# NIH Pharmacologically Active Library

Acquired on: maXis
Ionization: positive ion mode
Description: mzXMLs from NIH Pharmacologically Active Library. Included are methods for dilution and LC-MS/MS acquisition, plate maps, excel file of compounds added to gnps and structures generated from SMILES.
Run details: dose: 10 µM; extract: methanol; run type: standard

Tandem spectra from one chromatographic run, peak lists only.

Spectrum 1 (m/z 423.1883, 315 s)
180.8723(42);
192.9443(49);
196.9600(45);
200.0700(42);
204.2469(12);
209.9121(35);
210.8995(100);
216.9839(45);
217.0689(49);
219.0499(45);
232.9469(32);
240.8627(38);
277.9214(43);
290.8940(29);
291.8826(26);
293.0399(45);
295.1596(39);
303.8812(24);
333.2343(35);
338.0988(30);
339.1756(49);
366.0851(26);
419.7169(31);
420.7043(30)

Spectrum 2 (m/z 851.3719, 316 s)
114.0321(30);
158.9678(29);
160.0437(28);
163.0847(33);
170.0301(39);
225.9375(35);
227.0788(26);
263.1420(29);
275.0983(35);
285.1348(28);
288.0021(39);
300.8598(33);
308.1534(44);
346.9763(29);
359.9493(36);
366.0127(33);
437.1920(100);
438.1669(30);
470.7656(33);
483.8015(32);
527.4000(30);
536.7982(34);
537.4024(30);
564.9606(27);
566.1913(34);
583.2539(26);
594.8183(27);
603.1041(32);
614.7343(35);
633.0688(29);
693.9817(32);
706.7656(33);
807.5311(28);
807.9917(50);
808.9797(46);
810.0444(29)

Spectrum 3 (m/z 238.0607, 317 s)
82.9116(53);
115.9659(38);
116.9367(38);
120.0152(41);
125.0560(46);
129.0086(63);
133.0640(56);
143.0545(38);
146.0732(52);
154.9996(63);
155.0450(56);
163.0307(44);
167.0045(48);
178.9448(62);
181.0740(52);
184.0826(42);
194.0768(45);
198.0559(100);
210.0737(47);
211.1164(43)

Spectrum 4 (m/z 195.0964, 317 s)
54.0173(26);
91.0663(55);
95.0289(35);
95.0527(54);
96.0545(59);
101.9452(36);
105.0472(53);
121.0271(100);
131.0831(54);
133.0663(55);
134.0622(14);
134.9441(29);
141.0675(37);
143.0864(37);
150.0596(67);
151.0658(28);
152.1539(41);
170.9631(39);
178.0036(53);
179.1100(54);
185.0506(37)

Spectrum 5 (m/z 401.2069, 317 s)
94.0303(51);
101.0569(92);
111.0443(100);
112.0492(75);
129.0544(63);
129.1307(49);
149.1005(41);
165.0887(49);
191.0772(63);
192.9444(14);
200.0447(42);
201.0900(55);
201.1104(82);
202.1107(22);
203.1164(33);
223.9315(31);
225.9315(31);
226.1021(43);
232.9348(34);
240.1250(37);
255.1545(55);
263.1518(55);
273.1738(87);
281.1394(60);
287.1685(43);
298.2762(44);
299.9629(59);
314.9584(54);
329.0655(31);
331.9204(13);
338.1758(47);
343.2272(28);
361.1966(34);
392.7940(14)

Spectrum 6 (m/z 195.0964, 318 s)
51.9944(13);
63.9254(13);
70.1040(22);
95.0523(44);
96.0503(14);
96.0659(17);
116.9647(20);
117.0702(16);
121.0281(100);
122.0296(22);
123.0078(6);
138.0274(15);
149.0571(18);
150.0571(14);
151.0612(19);
152.0729(16);
156.9666(17);
167.0714(21);
174.9786(13)

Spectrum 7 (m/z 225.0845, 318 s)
71.0404(24);
97.9931(24);
101.9492(23);
105.0340(100);
105.0697(25);
106.0349(15);
116.9668(24);
120.9502(26);
121.9263(28);
128.9566(18);
136.0214(23);
149.0349(36);
151.0805(21);
152.0385(27);
152.0557(23);
153.0908(28);
154.0552(25);
156.0851(28);
159.0818(29);
159.9733(18);
159.9909(10);
163.0542(19);
165.0696(65);
168.0866(25);
172.0866(25);
178.0752(27);
183.0982(31);
191.0249(18);
194.0780(39);
197.0830(28);
209.1113(19);
211.0769(36)

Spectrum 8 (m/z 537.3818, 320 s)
120.0282(58);
132.0968(54);
133.0663(83);
177.9053(93);
206.1200(59);
223.7826(53);
247.3118(49);
250.1684(76);
278.1969(71);
279.0640(81);
279.1073(61);
279.1605(53);
280.1057(58);
286.9424(54);
291.1384(83);
295.1835(54);
300.1559(51);
306.1233(61);
316.9997(68);
327.8426(47);
330.2326(56);
331.0578(90);
338.0146(64);
339.1023(100);
353.1095(92);
356.8933(81);
369.2145(39);
379.8610(59);
385.3542(71);
423.1245(47);
469.2036(56);
472.0880(37);
498.6096(51);
529.9995(44);
530.2057(44);
534.3411(78)

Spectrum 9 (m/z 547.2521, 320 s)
95.0056(21);
128.0698(22);
145.1628(19);
155.9782(19);
170.9761(25);
181.0463(21);
223.0388(22);
243.9616(20);
247.9288(29);
250.9056(21);
253.1427(26);
260.9414(26);
266.9038(23);
279.1006(46);
283.0314(18);
290.2120(22);
291.0161(32);
291.1559(100);
292.1575(21);
301.8514(21);
325.9174(26);
333.0853(26);
338.8971(18);
341.0109(27);
348.8549(17);
358.2520(24);
367.9535(18);
368.4003(22);
390.8319(29);
395.0100(22);
399.2302(18);
423.0672(26);
428.9665(21);
437.1874(20);
438.2085(18);
479.3071(19)

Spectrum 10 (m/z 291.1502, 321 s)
75.0391(100);
98.0975(79);
123.0341(84);
124.9846(46);
138.9595(46);
143.0839(89);
147.0093(82);
149.1028(87);
152.9060(62);
170.0974(62);
171.1139(59);
175.0653(93);
184.1202(54);
187.1248(54);
202.1189(54);
213.1193(41);
214.9333(84);
225.0466(49);
227.1536(75);
237.8816(56);
239.1142(69);
264.1857(54)

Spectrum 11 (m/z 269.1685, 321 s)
68.9092(30);
91.0548(32);
95.0851(63);
104.9023(30);
105.0699(37);
109.1012(100);
110.0670(35);
111.0796(50);
114.8624(38);
119.0857(49);
121.0656(36);
121.0946(49);
122.0704(33);
123.1150(44);
125.0970(95);
131.0876(34);
133.0636(65);
133.1029(33);
134.1014(32);
135.0797(98);
137.0959(43);
139.0755(68);
145.0812(37);
146.1091(33);
149.1330(64);
151.1472(83);
163.0515(40);
167.1453(65);
168.9592(31);
173.1455(32);
184.0959(35);
184.1175(30);
195.1365(30);
196.1088(52);
198.1180(30);
209.1495(31)

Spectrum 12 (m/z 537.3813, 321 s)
47.9912(70);
133.0914(91);
165.9258(100);
174.0608(98);
194.1598(66);
200.1458(72);
216.9896(60);
237.1577(66);
239.1388(55);
265.7246(87);
269.1422(70);
269.1814(66);
281.1124(81);
285.1043(64);
291.1654(64);
305.1522(57);
312.8774(57);
340.4228(64);
355.0717(85);
355.1993(49);
362.1009(60);
369.2027(62);
374.2297(98);
376.0107(66);
380.7068(96);
403.8444(62);
417.8348(81);
418.1929(51);
421.1736(77);
427.0720(83);
433.1688(66);
444.2159(83);
480.2659(51);
510.1552(57);
519.1860(68);
522.1016(70)

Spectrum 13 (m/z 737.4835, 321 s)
139.0769(43);
155.9557(47);
160.0396(100);
200.0755(76);
233.1503(40);
240.0446(42);
242.0377(56);
250.9086(79);
300.8837(51);
348.9810(47);
365.1296(57);
410.9067(44);
413.2542(58);
433.1108(57);
461.9282(62);
467.5534(58);
474.7943(57);
482.3444(40);
483.7968(43);
497.1393(50);
502.8806(86);
503.8362(50);
507.2463(65);
537.3697(42);
554.3752(39);
569.9670(50);
581.8939(43);
620.2238(46);
624.6282(58);
631.0568(47);
646.9352(47);
658.2278(60);
663.9492(56);
671.6696(44);
729.1420(42);
735.2495(42)

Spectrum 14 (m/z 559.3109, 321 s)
123.8967(15);
156.0999(18);
158.9602(18);
160.0386(20);
165.8361(27);
167.0301(22);
177.0646(17);
205.9885(15);
225.0257(20);
225.1541(18);
229.8554(15);
235.8599(25);
264.1954(12);
270.1783(17);
283.1652(13);
286.6928(13);
290.2071(24);
290.3067(20);
291.1538(100);
291.2027(12);
292.1671(27);
293.1590(14);
293.2101(15);
305.2739(12);
348.1932(12);
353.1507(21);
372.8103(17);
401.0374(20);
410.9390(13);
424.2058(12);
428.9414(12);
433.1274(20);
440.3691(22);
476.0789(12);
542.1418(18);
553.6443(14)

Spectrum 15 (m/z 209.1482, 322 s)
91.0524(35);
91.0719(7);
105.0737(31);
109.0648(29);
119.0814(26);
121.0990(30);
131.0716(12);
133.0662(43);
133.0983(31);
138.9431(8);
138.9900(15);
139.0416(8);
139.1088(51);
139.1708(5);
149.0542(30);
153.0291(20);
154.0921(17);
163.0769(36);
163.1506(38);
165.0169(7);
165.0680(34);
167.9239(27);
178.9287(29);
179.1012(52);
179.2243(9);
180.1082(33);
180.9311(10);
194.1287(100);
195.1150(13);
195.1345(37);
195.9917(27);
199.9460(23)

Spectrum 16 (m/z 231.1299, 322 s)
112.0764(46);
127.9120(47);
128.0629(41);
129.0174(46);
129.0626(33);
131.0852(41);
132.0738(33);
141.9433(52);
154.0796(44);
157.0786(55);
158.9300(39);
168.9208(51);
172.1098(100);
174.9783(34);
186.9341(39)

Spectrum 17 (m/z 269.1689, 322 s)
65.9914(46);
107.0496(34);
107.0867(41);
109.0980(100);
111.0421(37);
111.0841(31);
112.0448(53);
112.9886(41);
116.9387(47);
119.0835(43);
122.0756(54);
122.0954(44);
125.0914(76);
128.0629(43);
133.1008(56);
135.0780(53);
142.0571(47);
145.0356(45);
149.1318(98);
151.1493(59);
153.0875(56);
159.1235(47);
167.1416(37);
168.1508(45);
170.0947(45);
177.1651(44);
178.0431(43);
179.0804(37);
184.1093(36);
193.1487(33);
195.1285(71);
208.2311(37);
209.1570(51);
212.9681(47);
227.1264(39);
253.0727(42)

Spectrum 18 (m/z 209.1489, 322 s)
93.0715(14);
95.0869(21);
103.0513(14);
105.0690(26);
106.0695(19);
107.0722(11);
117.0657(23);
119.0835(21);
120.0913(14);
123.1172(21);
131.0875(18);
133.0975(19);
134.1036(14);
135.0813(23);
139.1167(21);
140.9585(16);
143.0981(19);
151.1145(17);
153.0979(27);
159.1132(12);
161.1255(23);
162.0972(18);
167.0377(22);
179.1082(100);
180.0272(11);
180.1073(14);
182.0974(10);
184.0715(14);
193.1208(18);
194.1315(70);
195.1427(20);
209.1521(47)

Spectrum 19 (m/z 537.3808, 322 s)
129.9959(24);
134.0552(7);
225.0316(17);
236.9921(21);
252.0984(5);
257.8508(11);
258.7914(15);
265.8924(8);
267.1897(20);
272.1611(15);
288.0794(14);
290.0116(12);
303.8322(13);
310.2354(11);
311.2563(20);
317.1607(18);
327.1074(5);
336.0702(12);
393.8434(17);
410.3297(19);
418.3555(18);
428.8711(19);
434.8396(13);
437.1919(22);
439.7843(16);
451.5068(19);
469.2978(14);
473.0781(17);
507.1070(10);
525.8965(19);
535.3365(12);
535.6866(8);
537.3882(100)

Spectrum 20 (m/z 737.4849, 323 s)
106.0654(63);
127.0737(54);
147.0057(56);
158.9576(70);
160.0410(64);
182.0303(66);
182.0759(58);
201.0224(51);
248.0852(61);
295.2857(75);
304.9191(71);
310.9158(56);
321.2268(54);
338.2227(66);
343.2156(68);
361.2717(73);
429.1390(54);
437.1914(66);
438.1779(100);
463.0365(75);
469.1469(56);
474.1740(78);
477.7521(73);
506.8739(68);
537.4042(53);
537.5124(51);
538.3802(59);
569.4297(54);
575.4061(56);
578.7291(59);
619.0640(58);
627.2272(64);
663.1541(63);
724.6125(64);
733.6362(61);
735.2117(53)

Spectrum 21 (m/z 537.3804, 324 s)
129.1440(19);
134.9924(23);
160.0410(18);
160.9841(20);
165.0910(24);
186.1078(21);
186.9586(14);
190.9449(17);
201.0760(20);
216.0376(19);
221.9430(22);
226.8716(22);
229.0714(18);
234.9985(25);
241.1775(18);
249.1149(22);
297.0944(19);
317.9001(15);
325.2130(19);
331.1805(21);
340.9112(14);
342.9649(17);
346.1126(19);
362.0742(14);
369.1949(18);
370.8373(15);
407.0423(18);
410.1684(16);
410.3095(18);
437.3251(16);
443.0712(27);
454.1752(16);
457.2173(17);
495.3522(27);
534.4113(18);
537.3855(100)

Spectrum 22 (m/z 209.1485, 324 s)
68.9405(15);
107.0825(56);
116.9279(39);
133.1074(43);
141.0696(37);
149.0638(47);
151.0778(28);
151.1071(46);
151.1316(20);
154.0916(34);
162.1428(51);
178.0829(45);
179.1062(100);
194.0959(19);
194.1262(39);
199.0715(5)

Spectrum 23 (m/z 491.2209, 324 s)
71.9238(11);
87.9125(9);
97.0828(8);
103.0516(31);
105.0613(10);
108.0838(12);
109.0636(24);
121.0354(9);
121.0661(10);
126.0910(100);
126.1152(16);
138.0132(11);
149.1148(9);
150.0545(11);
151.0850(11);
152.0697(24);
155.0051(11);
167.0164(18);
167.0815(9);
171.0789(12);
181.0935(34);
181.9578(10);
184.0391(11);
192.0135(9);
259.0892(9);
287.1343(9);
300.8559(11);
312.1704(9);
322.8663(9);
335.1044(32);
348.0816(10);
350.0227(10);
352.1215(9);
358.0067(10);
453.1027(8);
474.0527(13)

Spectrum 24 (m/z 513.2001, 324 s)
115.0245(23);
143.0170(13);
148.0745(18);
154.1315(20);
191.1099(17);
191.9335(13);
237.1514(19);
241.1868(18);
248.0131(10);
249.0265(18);
300.8904(9);
304.9191(10);
309.3665(14);
309.9760(10);
313.0815(20);
323.7860(11);
373.9754(11);
374.1146(100);
375.1205(43);
376.1061(21);
377.1112(12);
382.8923(15);
388.1411(13);
388.2426(10);
389.1373(12);
391.7645(9);
392.1507(19);
400.0948(28);
401.0850(18);
402.0912(12);
402.2219(9);
437.2127(13);
438.2205(16);
440.3354(12);
472.1868(14);
477.4563(13)

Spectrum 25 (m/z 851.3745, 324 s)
106.0654(8);
120.9807(7);
150.0569(9);
160.0435(10);
162.0414(10);
175.9882(7);
259.0764(9);
263.7651(7);
286.1537(8);
287.1343(8);
294.1001(6);
307.1126(6);
346.8165(12);
361.1053(7);
364.8784(6);
375.7095(7);
410.1120(8);
413.9460(7);
435.7116(7);
437.1939(100);
438.1956(35);
439.1965(15);
512.2070(7);
528.1629(7);
537.3868(6);
538.4034(7);
571.8071(6);
596.0365(6);
607.5153(6);
608.6835(7);
651.0883(7);
669.0977(7);
669.7980(7);
674.8143(6);
756.5627(7);
808.0027(7)

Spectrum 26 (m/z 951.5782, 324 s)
141.0720(9);
191.1017(7);
220.0730(9);
242.0376(8);
303.1161(8);
307.1142(7);
313.0463(7);
322.1478(8);
331.1733(7);
333.0799(9);
333.1176(8);
399.0666(9);
404.8888(9);
409.1210(7);
411.1203(9);
429.4484(9);
437.1212(7);
437.1884(100);
437.4000(7);
438.1948(23);
439.1954(7);
441.0959(8);
446.9009(7);
476.7737(9);
489.6546(10);
500.8737(8);
537.3907(10);
538.3937(15);
539.3889(7);
572.6641(8);
608.2858(7);
638.7446(7);
706.1932(8);
802.3687(10);
814.3656(8);
839.3760(10)

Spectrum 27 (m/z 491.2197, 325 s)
72.0217(15);
87.0729(10);
98.0620(12);
103.0566(23);
106.0696(10);
108.0821(10);
119.0662(11);
121.0639(10);
126.0909(100);
151.0876(21);
152.0728(20);
153.0699(12);
167.0143(35);
170.0814(17);
174.1317(10);
181.0941(24);
188.9014(10);
191.9667(10);
225.1063(11);
229.1347(10);
241.1776(10);
245.8552(11);
267.1768(10);
270.1432(10);
271.1443(20);
287.0973(11);
323.2170(12);
354.1272(11);
367.1137(10);
379.1085(9);
411.0923(11);
446.0510(10);
453.2893(14);
457.1027(10);
476.3351(13);
489.2889(10)

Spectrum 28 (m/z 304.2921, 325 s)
91.0544(45);
92.0566(26);
101.9511(24);
111.0128(18);
124.0274(33);
141.1714(24);
145.0692(19);
146.0971(17);
151.0020(12);
171.0540(20);
172.1099(24);
174.8652(17);
177.9131(13);
182.9069(12);
201.9520(23);
207.1699(13);
211.1133(9);
212.2345(100);
213.2375(26);
223.0030(21);
230.9006(14);
231.1971(10);
256.1981(8);
267.8377(2);
272.1415(9);
291.1755(15)

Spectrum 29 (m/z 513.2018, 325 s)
115.0160(19);
136.9933(20);
143.0225(30);
148.0732(42);
181.0515(16);
183.0119(23);
187.0513(21);
203.0685(25);
204.9332(30);
207.9355(18);
209.0218(19);
213.1367(16);
224.1607(19);
245.1286(23);
249.0336(22);
267.9028(27);
275.1146(16);
277.1685(18);
293.0703(16);
301.1738(20);
310.1584(19);
311.7553(16);
314.1779(18);
316.9853(22);
329.1879(18);
333.1504(15);
335.2025(15);
343.1715(16);
362.7147(19);
374.1162(100);
375.1225(16);
379.1743(18);
388.1267(17);
400.0854(28);
404.1964(19);
411.1528(19)

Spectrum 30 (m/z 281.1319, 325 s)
97.0535(55);
103.0514(41);
105.0700(100);
106.9570(30);
108.0528(54);
133.0643(97);
134.0691(41);
142.9982(55);
149.0541(38);
157.9255(17);
168.0451(13);
179.0778(44);
184.1067(41);
186.0699(34);
204.1500(48);
210.9658(20);
227.0876(38);
239.0657(41);
253.1710(63);
261.1502(48);
263.1321(30)

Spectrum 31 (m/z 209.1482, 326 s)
72.9351(55);
105.0716(58);
112.0428(48);
127.0828(66);
138.0694(43);
151.9623(63);
153.0931(47);
156.9689(40);
163.0744(55);
165.0706(54);
177.0910(54);
178.0910(49);
178.7942(6);
179.1067(87);
180.1181(55);
180.1474(47);
193.1239(59);
194.1323(100);
195.1039(48)

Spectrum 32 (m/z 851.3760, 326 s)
131.0055(17);
169.9728(13);
238.8250(16);
240.0366(12);
260.9605(16);
267.1216(17);
291.1653(16);
304.1308(14);
321.1913(13);
333.0887(13);
337.1042(30);
338.1058(15);
338.2596(15);
355.9611(13);
377.6953(17);
385.1625(15);
403.1687(13);
411.0963(13);
437.1941(100);
437.2546(14);
438.1889(22);
441.3094(12);
447.0015(12);
453.1749(12);
515.1303(13);
537.4033(16);
538.4129(15);
539.3801(14);
543.9600(17);
547.1724(13);
554.7595(13);
568.9885(13);
582.8834(15);
674.7112(13);
678.4180(13);
771.8370(12)

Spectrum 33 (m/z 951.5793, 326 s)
106.0696(20);
160.0386(25);
194.1209(29);
201.0677(20);
213.0583(24);
213.8841(31);
221.7890(19);
255.1192(20);
255.9433(23);
257.1005(29);
303.1251(18);
333.9683(26);
335.0896(19);
382.1412(24);
404.1004(24);
421.1204(21);
423.2143(22);
437.1089(22);
437.1886(100);
438.1872(35);
438.2147(48);
441.2634(18);
456.1925(19);
462.7713(25);
471.8584(24);
475.1109(22);
537.3914(92);
538.3959(57);
567.3517(20);
630.5468(27);
692.1000(22);
708.3320(18);
713.1820(18);
764.4947(18);
835.8280(29);
849.7070(18)

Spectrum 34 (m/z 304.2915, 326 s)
91.0559(29);
91.1129(3);
108.9257(9);
115.0780(17);
120.0784(14);
133.0663(18);
134.9533(12);
147.1021(18);
151.0070(12);
155.0177(17);
161.1157(14);
163.9449(10);
169.9652(15);
172.1101(11);
177.1548(5);
182.9501(9);
188.1473(12);
206.0315(12);
212.1994(10);
212.2360(100);
213.2327(10);
237.1548(8);
239.1821(14);
242.7662(7);
256.8391(7);
270.0346(10);
286.1200(13);
290.1646(15);
290.9007(7);
302.2735(11)

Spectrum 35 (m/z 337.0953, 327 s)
101.9532(40);
109.1003(14);
123.1159(100);
159.8499(41);
162.9373(46);
164.0622(25);
170.9241(50);
179.0753(35);
181.9473(26);
192.9139(55);
203.9427(48);
210.1285(36);
218.9026(61);
232.9256(48);
242.1370(48);
246.0427(41);
275.1577(50);
285.2693(34);
290.1273(53);
311.0356(29);
325.1848(34);
329.1376(13)

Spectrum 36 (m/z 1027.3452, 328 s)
86.9857(10);
111.0423(11);
144.0779(12);
147.0877(10);
159.0641(9);
163.0720(9);
174.0908(48);
175.0982(9);
181.0501(45);
189.7890(11);
190.0880(14);
192.1013(27);
204.0893(9);
207.1042(9);
209.0797(11);
224.1281(22);
236.1253(17);
238.1206(12);
252.1209(9);
253.0716(55);
254.0712(11);
279.1472(18);
288.1609(9);
333.0877(12);
336.1614(17);
339.1537(9);
365.1806(16);
397.2112(100);
398.2157(22);
433.1159(26);
437.1734(9);
529.1979(10);
855.2784(9);
866.2950(10);
867.2961(13);
995.3522(12)

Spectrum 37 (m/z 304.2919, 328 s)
59.9024(4);
79.0493(4);
91.0536(33);
92.0567(44);
93.9570(39);
98.9768(35);
113.0628(28);
117.9245(26);
120.0828(33);
130.0619(37);
147.0949(37);
147.1142(35);
175.0602(11);
178.9209(30);
191.1050(31);
209.1113(26);
212.2334(100);
213.2444(15);
216.9399(27);
235.1698(24);
258.3053(31);
274.8937(34)

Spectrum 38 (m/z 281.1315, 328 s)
86.0951(12);
103.0495(29);
105.0431(29);
105.0691(100);
133.0628(32);
134.0690(32);
176.0888(21);
176.8900(7);
184.1133(32);
194.0185(22);
211.1337(21);
247.0584(29);
255.1513(23);
266.1825(33);
279.1838(24)

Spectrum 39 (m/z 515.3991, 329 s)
74.0048(12);
94.0631(12);
100.8849(14);
105.1431(14);
106.0021(13);
109.1107(12);
123.1226(11);
132.1358(13);
141.1077(11);
143.0167(12);
144.0165(11);
148.0828(12);
159.0708(14);
171.9013(13);
181.0497(100);
191.0857(13);
192.1010(21);
200.0995(11);
202.1078(11);
209.0827(21);
225.0498(11);
228.1147(11);
236.1295(11);
243.0547(11);
263.0064(11);
265.1962(12);
273.1837(11);
291.1588(13);
307.1654(12);
332.1888(13);
334.1469(10);
380.1753(14);
397.2150(12);
398.2208(10);
422.1876(11);
434.1806(14)

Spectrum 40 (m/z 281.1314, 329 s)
98.9748(55);
105.0706(85);
106.0677(48);
112.9211(60);
125.0983(54);
133.0643(100);
134.0693(40);
149.0276(52);
157.1013(26);
172.0919(24);
184.1150(45);
235.0417(45);
250.1150(47);
260.9126(48);
261.0702(34)
